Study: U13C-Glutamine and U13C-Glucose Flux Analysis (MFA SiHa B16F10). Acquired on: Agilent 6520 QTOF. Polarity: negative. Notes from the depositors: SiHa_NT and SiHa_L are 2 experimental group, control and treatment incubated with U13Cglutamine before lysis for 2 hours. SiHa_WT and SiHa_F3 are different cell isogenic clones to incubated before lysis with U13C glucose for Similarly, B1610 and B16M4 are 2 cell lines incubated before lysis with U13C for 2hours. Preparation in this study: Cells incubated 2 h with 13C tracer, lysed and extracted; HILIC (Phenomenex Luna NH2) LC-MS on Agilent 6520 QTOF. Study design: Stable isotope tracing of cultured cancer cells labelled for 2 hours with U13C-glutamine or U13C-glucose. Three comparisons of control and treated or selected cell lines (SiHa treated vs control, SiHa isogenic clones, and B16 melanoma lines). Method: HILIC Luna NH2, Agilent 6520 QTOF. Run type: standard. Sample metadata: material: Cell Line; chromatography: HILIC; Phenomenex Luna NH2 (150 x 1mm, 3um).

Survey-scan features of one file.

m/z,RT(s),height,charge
408.990,152,4.2e3,-
312.900,152,4.0e3,-
233.924,152,3.8e3,-
543.101,152,3.2e3,1
372.950,152,3.2e3,-
234.923,152,3.1e3,-
628.744,152,2.4e3,1
492.799,152,2.4e3,-
172.958,153,6.5e4,-
331.268,153,2.1e4,1
289.057,153,1.5e4,-
441.132,153,9.7e3,1
263.006,153,5.7e3,1
285.047,153,4.8e3,-
155.947,153,4.7e3,-
982.994,153,4.3e3,1
409.246,153,4.1e3,-
367.242,153,3.7e3,1
677.548,154,1.4e4,1
146.028,154,3.5e3,-
235.181,155,3.1e3,-
271.100,156,2.5e4,1
59.015,156,1.6e4,1
233.155,156,3.9e3,-
391.289,157,1.6e4,1
325.031,162,3.4e3,-
255.089,172,5.5e3,1
375.132,173,4.3e3,-
411.107,174,2.6e3,1
249.040,177,2.7e3,-
208.935,181,2.7e3,-
263.006,181,2.6e3,-
261.058,183,2.4e3,-
421.227,186,1.8e4,-
422.230,190,4.8e3,-
248.973,191,3.7e3,-
307.195,191,2.5e3,-
293.180,194,5.3e3,1
265.148,200,1.2e4,1
339.199,202,2.4e3,-
325.185,203,8.4e3,1
311.169,206,5.7e3,1
297.153,212,2.6e3,1
245.044,219,2.9e4,1
428.130,221,2.8e3,-
134.047,222,6.7e3,-
263.007,224,3.0e3,-
313.039,226,3.2e3,-
209.068,227,7.4e3,-
251.097,229,2.6e3,-
311.295,229,2.5e3,-
427.127,230,1.1e4,-
241.073,232,1.2e4,-
283.265,233,1.0e5,1
391.018,234,7.7e3,-
379.252,234,5.4e3,-
429.126,234,2.8e3,1
426.131,236,3.0e3,-
246.048,236,2.4e3,-
247.042,237,1.5e4,-
269.248,237,3.6e3,1
255.234,242,6.9e4,1
351.221,242,4.5e3,1
253.024,246,2.5e3,-
241.217,249,2.8e3,-
227.202,256,5.8e3,-
313.218,260,9.3e3,-
301.217,263,3.7e3,1
303.233,264,4.8e3,1
299.203,271,1.2e4,1
199.171,274,4.0e3,1
272.100,292,2.4e3,-
253.022,297,2.9e3,-
253.024,311,3.2e3,-
211.079,317,3.0e3,-
157.124,321,3.5e3,-
253.021,325,3.1e3,-
263.007,339,2.9e3,-
249.038,346,4.0e3,-
143.108,349,4.6e3,-
253.021,351,3.1e3,-
336.899,353,2.6e3,1
263.006,361,2.6e3,-
263.009,367,2.4e3,-
61.990,385,2.4e3,-
263.007,415,2.5e3,-
263.004,434,2.5e3,-
115.077,438,3.0e3,-
249.039,439,4.3e3,-
274.054,441,2.4e3,-
275.108,447,4.1e3,-
253.022,449,3.2e3,-
263.007,452,2.7e3,1
174.957,454,2.5e3,-
177.043,459,4.0e3,-
242.177,460,1.2e4,1
336.899,467,3.2e3,-
207.070,468,3.4e4,-
291.102,469,2.5e3,-
263.007,470,3.2e3,-
285.100,472,8.7e3,-
263.010,475,2.9e3,-
263.007,491,2.8e3,1
124.008,497,4.6e3,-
152.003,504,2.5e3,-
345.091,522,2.6e3,-
331.268,527,3.8e3,-
177.044,542,3.3e3,-
208.936,552,3.7e3,-
274.054,555,3.2e3,-
247.043,556,1.3e4,1
261.058,557,2.9e3,-
345.092,559,3.7e3,-
331.268,574,3.0e3,-
405.163,583,3.1e3,-
265.149,584,2.6e3,-
334.144,587,2.5e3,-
263.008,599,2.7e3,-
211.076,611,2.7e3,-
285.101,617,5.8e3,-
289.063,621,3.3e3,-
325.027,630,4.8e3,1
253.022,630,3.5e3,-
437.088,631,4.9e3,-
405.161,632,2.9e3,1
289.063,641,3.0e3,-
327.022,645,2.4e3,-
174.958,647,2.7e3,-
192.072,650,2.5e3,-
289.065,652,2.6e3,-
283.266,655,3.1e3,-
286.913,663,3.6e3,-
274.055,663,3.0e3,-
263.011,669,2.4e3,-
292.893,673,3.9e3,1
163.027,681,2.7e3,-
176.048,687,6.0e3,-
285.049,693,2.4e3,-
274.056,700,2.7e3,-
208.074,701,3.0e3,-
248.975,705,2.9e3,-
304.066,708,2.5e3,-
177.042,709,2.6e3,-
194.939,718,2.4e3,-
233.050,720,3.1e3,-
253.025,720,2.7e3,-
405.159,728,2.6e3,-
176.986,735,5.9e3,-
289.066,737,3.3e3,-
141.019,743,1.1e4,-
271.101,746,4.6e3,-
188.942,746,3.2e3,-
249.040,748,2.6e3,-
254.962,749,3.5e3,-
405.161,751,2.7e3,-
194.942,765,3.4e3,-
253.022,767,3.1e3,-
116.966,770,3.9e3,-
325.030,774,2.8e3,-
177.043,776,2.8e3,-
156.953,785,2.5e3,-
285.050,796,2.5e3,-
233.051,799,2.7e3,-
253.024,813,3.7e3,-
271.100,822,3.3e3,-
177.045,822,3.2e3,-
233.050,826,2.9e3,-
194.940,831,2.8e3,-
325.026,832,3.8e3,-
196.998,839,2.4e3,1
345.093,843,2.5e3,-
662.103,852,6.7e4,1
684.084,852,5.1e3,1
540.056,853,1.1e5,1
562.038,853,1.6e4,1
234.924,868,2.4e3,-
253.022,871,3.0e3,1
263.010,876,5.6e3,-
248.976,889,2.5e3,-
177.042,893,2.4e3,-
253.024,897,3.3e3,-
248.974,897,2.6e3,-
208.938,898,2.9e3,-
325.025,900,3.2e3,-
234.928,911,2.7e3,-
285.051,918,2.7e3,-
288.914,921,3.0e3,-
234.926,923,2.8e3,-
195.038,925,3.4e3,-
177.042,925,2.5e3,-
247.049,929,2.6e3,-
286.915,935,5.2e3,-
233.928,937,3.6e3,-
314.029,939,8.0e3,2
431.233,939,6.1e3,-
195.038,939,4.2e3,-
208.939,939,3.9e3,-
253.024,939,3.2e3,-
343.216,940,4.2e3,-
248.976,940,3.1e3,-
